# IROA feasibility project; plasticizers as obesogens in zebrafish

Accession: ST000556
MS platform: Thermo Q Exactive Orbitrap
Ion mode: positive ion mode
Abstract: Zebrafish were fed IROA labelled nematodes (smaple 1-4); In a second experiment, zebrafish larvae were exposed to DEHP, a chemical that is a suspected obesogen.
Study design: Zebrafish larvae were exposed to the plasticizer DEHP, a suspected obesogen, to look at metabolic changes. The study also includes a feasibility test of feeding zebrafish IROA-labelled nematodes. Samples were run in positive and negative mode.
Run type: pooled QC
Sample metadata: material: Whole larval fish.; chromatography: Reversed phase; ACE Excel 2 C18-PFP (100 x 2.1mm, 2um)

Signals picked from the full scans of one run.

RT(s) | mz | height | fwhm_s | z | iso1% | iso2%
38 | 113.000 | 3.6e4 | 3 | - | - | -
38 | 161.087 | 1.6e5 | 2 | - | - | -
38 | 197.127 | 1.2e5 | 2 | - | - | -
38 | 227.138 | 1.1e5 | 2 | - | - | -
38 | 175.103 | 1.0e5 | 2 | - | - | -
38 | 279.151 | 7.9e4 | 2 | - | - | -
38 | 122.079 | 6.8e4 | 2 | - | - | -
38 | 144.113 | 6.1e4 | 2 | - | - | -
38 | 265.114 | 5.9e4 | 2 | - | - | -
38 | 272.947 | 5.1e4 | 3 | - | - | -
38 | 301.153 | 4.7e4 | 2 | - | - | -
38 | 158.128 | 4.5e4 | 2 | - | - | -
38 | 248.139 | 4.2e4 | 2 | - | - | -
38 | 243.111 | 3.8e4 | 1 | - | - | -
39 | 159.129 | 2.8e5 | 2 | 1 | 7 | -
39 | 263.156 | 1.3e5 | 2 | - | - | -
39 | 249.141 | 1.2e5 | 2 | - | - | -
39 | 211.143 | 9.3e4 | 2 | - | - | -
39 | 95.043 | 7.2e4 | 3 | - | - | -
39 | 80.068 | 6.0e4 | 4 | - | - | -
39 | 331.165 | 3.8e4 | 2 | - | - | -
39 | 210.141 | 3.6e4 | 2 | - | - | -
39 | 299.030 | 3.3e5 | 2 | 1 | 9 | -
39 | 241.000 | 2.9e5 | 3 | 1 | 5 | -
39 | 194.003 | 2.7e5 | 2 | - | - | -
39 | 386.084 | 2.6e5 | 2 | - | - | -
39 | 403.058 | 2.0e5 | 2 | - | - | -
39 | 256.973 | 1.7e5 | 3 | - | - | -
39 | 293.014 | 1.3e5 | 2 | - | - | -
39 | 350.044 | 1.3e5 | 2 | - | - | -
39 | 126.016 | 1.2e5 | 2 | - | - | -
39 | 298.030 | 1.1e5 | 2 | - | - | -
39 | 402.058 | 1.0e5 | 2 | - | - | -
39 | 646.148 | 9.9e4 | 1 | - | - | -
39 | 345.027 | 9.5e4 | 2 | - | - | -
39 | 594.140 | 9.2e4 | 1 | - | - | -
39 | 308.986 | 9.1e4 | 3 | - | - | -
39 | 109.027 | 9.1e4 | 2 | - | - | -
39 | 246.017 | 9.0e4 | 2 | - | - | -
39 | 315.004 | 8.8e4 | 2 | - | - | -
39 | 213.068 | 8.7e4 | 2 | - | - | -
39 | 559.100 | 8.1e4 | 1 | - | - | -
39 | 90.066 | 7.3e4 | 2 | - | - | -
39 | 454.071 | 6.9e4 | 2 | - | - | -
39 | 506.086 | 6.5e4 | 1 | - | - | -
39 | 279.130 | 6.5e4 | 2 | - | - | -
39 | 419.033 | 5.9e4 | 2 | - | - | -
39 | 257.057 | 5.8e4 | 2 | - | - | -
39 | 437.097 | 5.5e4 | 1 | - | - | -
39 | 226.951 | 5.1e4 | 3 | - | - | -
39 | 281.055 | 5.1e4 | 2 | - | - | -
39 | 558.098 | 4.9e4 | 1 | - | - | -
39 | 292.013 | 4.8e4 | 2 | - | - | -
39 | 699.165 | 4.7e4 | 1 | - | - | -
39 | 663.125 | 4.7e4 | 1 | - | - | -
39 | 315.169 | 4.6e4 | 2 | - | - | -
39 | 118.992 | 4.6e4 | 2 | - | - | -
39 | 141.989 | 4.6e4 | 2 | - | - | -
39 | 645.151 | 4.5e4 | 1 | - | - | -
39 | 262.155 | 4.3e4 | 2 | - | - | -
39 | 240.084 | 4.2e4 | 2 | - | - | -
39 | 209.976 | 3.6e4 | 1 | - | - | -
39 | 449.054 | 3.5e4 | 2 | - | - | -
39 | 471.042 | 3.3e4 | 1 | - | - | -
39 | 255.972 | 3.2e4 | 3 | - | - | -
39 | 107.079 | 3.3e5 | 3 | 1 | 6 | -
39 | 423.123 | 3.2e5 | 1 | 1 | 12 | -
39 | 439.098 | 2.7e5 | 2 | 1 | 10 | -
39 | 422.122 | 2.4e5 | 1 | - | - | -
39 | 99.055 | 2.4e5 | 2 | - | - | -
39 | 475.137 | 1.9e5 | 1 | - | - | -
39 | 165.014 | 1.9e5 | 2 | - | - | -
39 | 438.096 | 1.8e5 | 2 | - | - | -
39 | 491.113 | 1.5e5 | 2 | 1 | 14 | -
39 | 129.053 | 1.5e5 | 2 | - | - | -
39 | 543.125 | 1.4e5 | 1 | - | - | -
39 | 177.028 | 1.4e5 | 2 | - | - | -
39 | 474.137 | 1.4e5 | 1 | - | - | -
39 | 527.153 | 1.4e5 | 1 | - | - | -
39 | 455.073 | 1.3e5 | 2 | - | - | -
39 | 526.150 | 1.3e5 | 1 | - | - | -
39 | 542.124 | 1.2e5 | 1 | - | - | -
39 | 317.095 | 1.1e5 | 2 | - | - | -
39 | 490.109 | 1.1e5 | 2 | - | - | -
39 | 647.155 | 1.1e5 | 1 | - | - | -
39 | 595.137 | 1.1e5 | 2 | - | - | -
39 | 265.082 | 1.0e5 | 2 | - | - | -
39 | 369.109 | 1.0e5 | 1 | - | - | -
39 | 579.168 | 1.0e5 | 1 | - | - | -
39 | 367.019 | 9.6e4 | 1 | - | - | -
39 | 241.084 | 8.9e4 | 2 | - | - | -
39 | 578.165 | 8.8e4 | 1 | - | - | -
39 | 262.990 | 8.8e4 | 2 | - | - | -
39 | 630.180 | 8.7e4 | 1 | - | - | -
39 | 631.178 | 8.6e4 | 1 | - | - | -
39 | 507.086 | 8.2e4 | 1 | - | - | -
39 | 109.058 | 7.9e4 | 4 | - | - | -
39 | 421.122 | 7.8e4 | 1 | - | - | -
39 | 361.001 | 7.0e4 | 2 | - | - | -
39 | 152.069 | 6.9e4 | 2 | - | - | -
39 | 333.069 | 6.7e4 | 2 | - | - | -
39 | 698.167 | 6.4e4 | 1 | - | - | -
39 | 94.048 | 6.4e4 | 3 | - | - | -
39 | 106.950 | 6.3e4 | 2 | - | - | -
39 | 108.074 | 5.7e4 | 4 | - | - | -
39 | 385.083 | 5.6e4 | 2 | - | - | -
39 | 74.002 | 5.5e4 | 2 | - | - | -
39 | 683.193 | 5.3e4 | 1 | - | - | -
39 | 397.041 | 5.3e4 | 2 | - | - | -
39 | 473.136 | 5.3e4 | 1 | - | - | -
39 | 525.149 | 5.1e4 | 1 | - | - | -
39 | 176.964 | 5.1e4 | 3 | - | - | -
39 | 610.115 | 5.0e4 | 1 | - | - | -
39 | 714.139 | 5.0e4 | 1 | 1 | 65 | -
39 | 682.190 | 4.8e4 | 1 | - | - | -
39 | 662.126 | 4.3e4 | 1 | - | - | -
39 | 413.014 | 4.2e4 | 2 | - | - | -
39 | 629.175 | 4.1e4 | 1 | - | - | -
39 | 128.052 | 3.8e4 | 1 | - | - | -
39 | 344.026 | 3.8e4 | 2 | - | - | -
39 | 213.055 | 3.7e4 | 2 | - | - | -
39 | 577.162 | 3.6e4 | 1 | - | - | -
39 | 593.137 | 3.6e4 | 1 | - | - | -
39 | 309.070 | 3.6e4 | 2 | - | - | -
39 | 117.009 | 3.6e4 | 2 | - | - | -
39 | 489.108 | 3.4e4 | 1 | - | - | -
39 | 160.054 | 3.3e4 | 2 | - | - | -
39 | 137.057 | 1.9e5 | 2 | - | - | -
39 | 103.019 | 1.3e5 | 2 | - | - | -
39 | 119.061 | 1.2e5 | 3 | - | - | -
39 | 109.041 | 9.1e4 | 2 | - | - | -
39 | 137.019 | 8.7e4 | 2 | - | - | -
39 | 239.999 | 7.7e4 | 3 | - | - | -
39 | 136.056 | 7.6e4 | 2 | - | - | -
39 | 105.063 | 5.8e4 | 3 | - | - | -
39 | 204.082 | 3.4e4 | 1 | - | - | -
39 | 293.097 | 3.3e4 | 2 | - | - | -
40 | 272.121 | 1.6e5 | 2 | - | - | -
40 | 288.094 | 7.2e4 | 2 | - | - | -
40 | 225.063 | 3.3e5 | 1 | - | - | -
40 | 182.108 | 1.8e5 | 1 | - | - | -
40 | 184.067 | 1.7e5 | 2 | - | - | -
40 | 220.107 | 1.6e5 | 1 | - | - | -
40 | 259.054 | 9.8e4 | 1 | - | - | -
40 | 234.122 | 8.5e4 | 1 | - | - | -
40 | 286.135 | 7.1e4 | 1 | - | - | -
40 | 271.119 | 6.7e4 | 1 | - | - | -
40 | 167.092 | 6.6e4 | 2 | - | - | -
40 | 311.068 | 6.6e4 | 1 | - | - | -
40 | 170.956 | 6.6e4 | 3 | - | - | -
40 | 324.134 | 6.2e4 | 1 | - | - | -
40 | 293.111 | 6.1e4 | 1 | - | - | -
40 | 198.082 | 4.8e4 | 1 | - | - | -
40 | 219.105 | 4.2e4 | 1 | - | - | -
40 | 236.080 | 3.8e4 | 1 | - | - | -
40 | 275.028 | 3.3e4 | 1 | - | - | -
40 | 116.999 | 3.2e4 | 1 | - | - | -
40 | 253.047 | 1.9e5 | 2 | - | - | -
40 | 235.091 | 1.7e5 | 2 | - | - | -
40 | 192.083 | 1.2e5 | 1 | - | - | -
40 | 117.065 | 6.6e4 | 3 | - | - | -
40 | 222.093 | 5.4e4 | 1 | - | - | -
40 | 208.056 | 5.1e4 | 1 | - | - | -
40 | 303.151 | 5.1e4 | 1 | - | - | -
40 | 246.037 | 4.1e4 | 2 | - | - | -
40 | 191.082 | 3.9e4 | 1 | - | - | -
40 | 251.064 | 3.9e4 | 2 | - | - | -
40 | 128.035 | 3.5e4 | 1 | - | - | -
40 | 249.034 | 3.4e4 | 2 | - | - | -
40 | 208.083 | 2.2e5 | 2 | - | - | -
40 | 203.108 | 1.6e5 | 1 | - | - | -
40 | 245.130 | 1.2e5 | 1 | - | - | -
40 | 395.190 | 9.2e4 | 1 | - | - | -
40 | 291.163 | 8.6e4 | 1 | - | - | -
40 | 261.103 | 7.3e4 | 1 | - | - | -
40 | 198.125 | 7.3e4 | 1 | - | - | -
40 | 186.134 | 6.4e4 | 1 | - | - | -
40 | 104.030 | 4.0e4 | 1 | - | - | -
40 | 228.082 | 3.8e4 | 2 | - | - | -
40 | 123.094 | 3.5e4 | 4 | - | - | -
41 | 110.071 | 3.2e5 | 3 | 1 | 9 | -
41 | 253.148 | 2.2e5 | 2 | 1 | 8 | -
41 | 234.143 | 2.1e5 | 1 | 1 | 10 | -
41 | 91.027 | 1.8e5 | 2 | - | - | -
41 | 211.127 | 1.3e5 | 2 | - | - | -
41 | 150.536 | 9.2e4 | 1 | - | - | -
41 | 287.032 | 9.2e4 | 1 | - | - | -
41 | 157.074 | 8.7e4 | 2 | - | - | -
41 | 140.020 | 8.7e4 | 1 | - | - | -
41 | 133.544 | 8.1e4 | 1 | - | - | -
41 | 148.998 | 7.3e4 | 1 | - | - | -
41 | 82.048 | 5.9e4 | 2 | - | - | -
41 | 252.153 | 5.5e4 | 1 | - | - | -
41 | 180.126 | 5.1e4 | 2 | - | - | -
41 | 191.110 | 4.7e4 | 1 | - | - | -
41 | 160.506 | 3.7e4 | 1 | - | - | -
41 | 193.988 | 3.4e4 | 2 | - | - | -
41 | 142.962 | 3.3e4 | 2 | - | - | -
41 | 163.063 | 3.3e5 | 1 | - | - | -
41 | 125.090 | 3.1e5 | 5 | - | - | -
41 | 166.017 | 2.1e5 | 2 | - | - | -
41 | 206.081 | 1.5e5 | 1 | - | - | -
41 | 134.027 | 1.4e5 | 2 | - | - | -
41 | 378.212 | 1.4e5 | 2 | - | - | -
41 | 310.195 | 1.1e5 | 1 | - | - | -
41 | 151.052 | 8.8e4 | 1 | - | - | -
41 | 108.063 | 8.6e4 | 5 | - | - | -
41 | 111.039 | 8.0e4 | 2 | - | - | -
41 | 257.071 | 7.6e4 | 1 | - | - | -
41 | 152.057 | 7.3e4 | 1 | - | - | -
41 | 143.051 | 7.2e4 | 1 | - | - | -
41 | 235.101 | 6.8e4 | 1 | - | - | -
41 | 286.025 | 5.0e4 | 1 | - | - | -
41 | 138.986 | 4.6e4 | 2 | - | - | -
41 | 373.208 | 4.2e4 | 1 | - | - | -
41 | 120.011 | 3.9e4 | 2 | - | - | -
41 | 151.983 | 3.8e4 | 1 | - | - | -
41 | 131.029 | 3.8e4 | 1 | - | - | -
41 | 90.020 | 3.4e4 | 2 | - | - | -
41 | 262.140 | 3.3e4 | 1 | - | - | -
41 | 217.958 | 3.2e4 | 2 | - | - | -
41 | 169.098 | 3.2e5 | 2 | - | - | -
41 | 133.077 | 2.4e5 | 2 | 1 | 8 | -
41 | 86.065 | 2.2e5 | 2 | - | - | -
41 | 151.087 | 1.4e5 | 2 | - | - | -
41 | 176.116 | 1.3e5 | 2 | - | - | -
41 | 131.064 | 1.2e5 | 2 | - | - | -
41 | 113.054 | 1.2e5 | 2 | - | - | -
41 | 251.075 | 1.1e5 | 1 | - | - | -
41 | 203.129 | 1.1e5 | 2 | - | - | -
41 | 121.012 | 9.6e4 | 1 | - | - | -
41 | 138.038 | 9.0e4 | 1 | - | - | -
41 | 104.075 | 6.0e4 | 2 | - | - | -
41 | 150.040 | 5.0e4 | 2 | - | - | -
41 | 277.003 | 4.5e4 | 1 | - | - | -
41 | 253.071 | 4.1e4 | 1 | - | - | -
41 | 289.070 | 4.0e4 | 2 | - | - | -
41 | 198.001 | 3.8e4 | 2 | - | - | -
41 | 70.065 | 3.7e4 | 2 | - | - | -
41 | 220.130 | 3.6e4 | 2 | - | - | -
41 | 318.130 | 3.5e4 | 1 | - | - | -
41 | 90.027 | 3.5e4 | 1 | - | - | -
41 | 111.057 | 3.2e4 | 2 | - | - | -
41 | 197.100 | 1.6e5 | 2 | - | - | -
41 | 245.055 | 1.0e5 | 2 | - | - | -
41 | 115.063 | 9.8e4 | 2 | - | - | -
41 | 190.002 | 8.8e4 | 3 | - | - | -
41 | 186.102 | 8.5e4 | 2 | - | - | -
41 | 263.012 | 8.4e4 | 2 | - | - | -
41 | 154.011 | 6.2e4 | 1 | - | - | -
41 | 146.061 | 4.5e4 | 1 | - | - | -
41 | 159.991 | 3.7e4 | 2 | - | - | -
42 | 148.004 | 2.0e5 | 3 | - | - | -
42 | 233.122 | 1.5e5 | 2 | - | - | -
42 | 80.948 | 5.2e4 | 3 | - | - | -
42 | 88.039 | 2.3e5 | 4 | 1 | 5 | -
42 | 74.023 | 8.3e4 | 4 | - | - | -
42 | 121.072 | 3.9e4 | 2 | - | - | -
42 | 156.026 | 2.7e5 | 3 | 1 | 5 | -
42 | 403.093 | 4.8e4 | 2 | - | - | -
42 | 342.005 | 4.4e4 | 2 | - | - | -
42 | 81.044 | 4.1e4 | 3 | - | - | -
43 | 192.074 | 2.1e5 | 2 | 1 | 7 | -
43 | 171.089 | 2.1e5 | 3 | - | - | -
43 | 249.094 | 1.7e5 | 2 | 1 | 11 | -
43 | 96.068 | 7.0e4 | 4 | - | - | -
43 | 217.997 | 6.9e4 | 3 | - | - | -
43 | 350.029 | 6.0e4 | 2 | - | - | -
43 | 312.979 | 5.2e4 | 3 | - | - | -
43 | 330.991 | 4.7e4 | 3 | - | - | -
43 | 252.969 | 1.0e5 | 2 | - | - | -
43 | 254.044 | 7.1e4 | 3 | - | - | -
43 | 174.007 | 6.7e4 | 2 | - | - | -
43 | 132.984 | 5.9e4 | 3 | - | - | -
43 | 168.961 | 5.0e4 | 3 | - | - | -
43 | 306.040 | 4.1e4 | 2 | - | - | -
43 | 322.035 | 3.6e4 | 3 | - | - | -
43 | 142.047 | 1.6e5 | 2 | - | - | -
43 | 163.018 | 9.0e4 | 2 | - | - | -
43 | 115.957 | 6.9e4 | 3 | - | - | -
43 | 222.052 | 6.8e4 | 2 | - | - | -
43 | 284.979 | 6.4e4 | 2 | - | - | -
43 | 256.985 | 6.1e4 | 2 | - | - | -
43 | 112.036 | 4.9e4 | 2 | - | - | -
43 | 336.048 | 4.5e4 | 2 | - | - | -
43 | 254.965 | 3.9e4 | 2 | - | - | -
43 | 151.937 | 3.9e4 | 4 | - | - | -
43 | 240.019 | 3.2e4 | 2 | - | - | -
43 | 154.047 | 1.7e5 | 2 | - | - | -
43 | 106.086 | 1.3e5 | 2 | - | - | -
43 | 149.940 | 1.3e5 | 4 | - | - | -
43 | 216.992 | 1.2e5 | 3 | - | - | -
43 | 244.986 | 8.9e4 | 3 | - | - | -
43 | 204.017 | 7.3e4 | 2 | - | - | -
43 | 207.007 | 6.9e4 | 2 | - | - | -
43 | 364.960 | 5.1e4 | 3 | - | - | -
43 | 287.028 | 4.6e4 | 2 | - | - | -
44 | 74.060 | 2.5e5 | 4 | - | - | -
44 | 269.018 | 1.9e5 | 3 | - | - | -
44 | 191.013 | 1.5e5 | 2 | 1 | 18 | -
44 | 180.077 | 6.2e4 | 3 | - | - | -
44 | 304.024 | 4.6e4 | 3 | - | - | -
44 | 119.082 | 1.9e5 | 3 | - | - | -
44 | 152.082 | 1.5e5 | 4 | - | - | -
44 | 346.950 | 7.9e4 | 2 | - | - | -
44 | 216.017 | 4.9e4 | 2 | - | - | -
44 | 242.982 | 4.7e4 | 2 | - | - | -
44 | 215.016 | 4.4e4 | 2 | - | - | -
44 | 325.081 | 3.6e4 | 1 | - | - | -
44 | 203.052 | 3.6e4 | 2 | - | - | -
44 | 95.060 | 3.5e4 | 3 | - | - | -
44 | 89.035 | 1.6e5 | 356 | - | - | -
44 | 229.061 | 8.3e4 | 2 | - | - | -
44 | 234.108 | 5.6e4 | 2 | - | - | -
44 | 83.022 | 5.2e4 | 1 | - | - | -
44 | 220.056 | 3.8e4 | 1 | - | - | -
44 | 129.066 | 3.5e4 | 20 | - | - | -
45 | 170.043 | 1.5e5 | 2 | - | - | -
45 | 149.047 | 1.3e5 | 2 | - | - | -
45 | 84.044 | 1.1e5 | 3 | - | - | -
45 | 127.989 | 7.3e4 | 55 | - | - | -
45 | 119.045 | 7.2e4 | 2 | - | - | -
45 | 142.962 | 6.0e4 | 64 | - | - | -
45 | 126.103 | 3.4e4 | 6 | - | - | -
45 | 168.113 | 2.1e5 | 2 | 1 | 10 | -
45 | 224.102 | 1.1e5 | 2 | - | - | -
45 | 144.992 | 9.2e4 | 63 | - | - | -
45 | 109.076 | 8.7e4 | 2 | - | - | -
45 | 160.555 | 5.4e4 | 2 | - | - | -
45 | 158.052 | 5.4e4 | 2 | - | - | -
45 | 153.066 | 3.6e4 | 2 | - | - | -
45 | 168.541 | 3.5e4 | 2 | - | - | -
45 | 95.060 | 3.2e4 | 2 | - | - | -
45 | 112.555 | 1.3e5 | 2 | - | - | -
45 | 194.092 | 1.2e5 | 2 | - | - | -
45 | 127.080 | 9.4e4 | 3 | - | - | -
45 | 154.967 | 4.3e4 | 65 | - | - | -
45 | 226.974 | 3.4e4 | 63 | - | - | -
45 | 142.977 | 3.2e4 | 2 | - | - | -
45 | 180.990 | 1.0e5 | 64 | - | - | -
45 | 223.987 | 6.2e4 | 65 | - | - | -
45 | 85.028 | 3.6e4 | 9 | - | - | -
45 | 130.966 | 2.4e5 | 64 | - | - | -
45 | 118.984 | 5.0e4 | 14 | - | - | -
45 | 137.047 | 4.6e4 | 2 | - | - | -
46 | 82.537 | 1.6e5 | 3 | - | - | -
46 | 113.071 | 1.1e5 | 2 | - | - | -
46 | 150.112 | 8.5e4 | 2 | - | - | -
46 | 177.100 | 6.6e4 | 2 | - | - | -
46 | 133.097 | 5.3e4 | 3 | - | - | -
46 | 116.534 | 4.7e4 | 2 | - | - | -
46 | 70.065 | 4.6e4 | 3 | - | - | -
46 | 114.055 | 4.6e4 | 9 | - | - | -
46 | 164.109 | 4.5e4 | 2 | - | - | -
46 | 260.054 | 4.1e4 | 2 | - | - | -
46 | 128.041 | 3.5e4 | 3 | - | - | -
46 | 200.996 | 3.5e4 | 23 | - | - | -
46 | 125.539 | 1.2e5 | 2 | - | - | -
46 | 118.061 | 6.5e4 | 2 | - | - | -
46 | 115.036 | 1.2e5 | 2 | - | - | -
46 | 177.007 | 8.2e4 | 2 | - | - | -
47 | 171.992 | 2.0e5 | 64 | - | - | -
47 | 104.528 | 9.5e4 | 2 | - | - | -
47 | 167.074 | 8.6e4 | 2 | - | - | -
47 | 95.523 | 7.8e4 | 2 | - | - | -
47 | 93.055 | 4.0e4 | 2 | - | - | -
47 | 192.979 | 3.6e4 | 2 | - | - | -
47 | 199.987 | 5.7e4 | 58 | - | - | -
47 | 164.128 | 6.6e4 | 2 | - | - | -
47 | 97.534 | 5.3e4 | 7 | - | - | -
47 | 90.092 | 3.8e4 | 3 | - | - | -
48 | 126.052 | 2.5e5 | 2 | 1 | 5 | -
48 | 148.976 | 2.4e5 | 64 | - | - | -
48 | 186.956 | 1.0e5 | 64 | - | - | -
48 | 143.958 | 7.7e4 | 65 | - | - | -
48 | 105.068 | 4.7e4 | 2 | - | - | -
48 | 156.966 | 4.6e4 | 41 | - | - | -
48 | 185.023 | 3.6e4 | 55 | - | - | -
48 | 188.022 | 3.5e4 | 2 | - | - | -
49 | 113.964 | 1.9e5 | 65 | - | - | -
49 | 126.972 | 4.1e4 | 65 | - | - | -
49 | 115.087 | 7.2e4 | 2 | - | - | -
50 | 104.107 | 7.6e4 | 3 | - | - | -
50 | 137.068 | 4.5e4 | 2 | - | - | -
50 | 172.977 | 5.0e4 | 64 | - | - | -
50 | 90.503 | 4.1e4 | 12 | - | - | -
50 | 138.052 | 2.6e5 | 2 | 1 | 5 | -
50 | 70.065 | 2.4e5 | 2 | 1 | 6 | -
50 | 117.068 | 6.8e4 | 2 | - | - | -
51 | 88.076 | 1.2e5 | 13 | - | - | -
51 | 90.548 | 4.5e4 | 34 | - | - | -
51 | 82.023 | 3.5e4 | 11 | - | - | -
51 | 82.537 | 1.7e5 | 7 | - | - | -
51 | 365.106 | 9.5e4 | 2 | 1 | 13 | -
51 | 128.950 | 3.4e4 | 63 | - | - | -
52 | 156.042 | 2.4e5 | 8 | 1 | 7 | 8
52 | 127.039 | 3.8e4 | 3 | - | - | -
52 | 211.551 | 3.5e4 | 3 | - | - | -
52 | 200.043 | 5.1e4 | 2 | - | - | -
52 | 90.505 | 3.6e4 | 5 | - | - | -
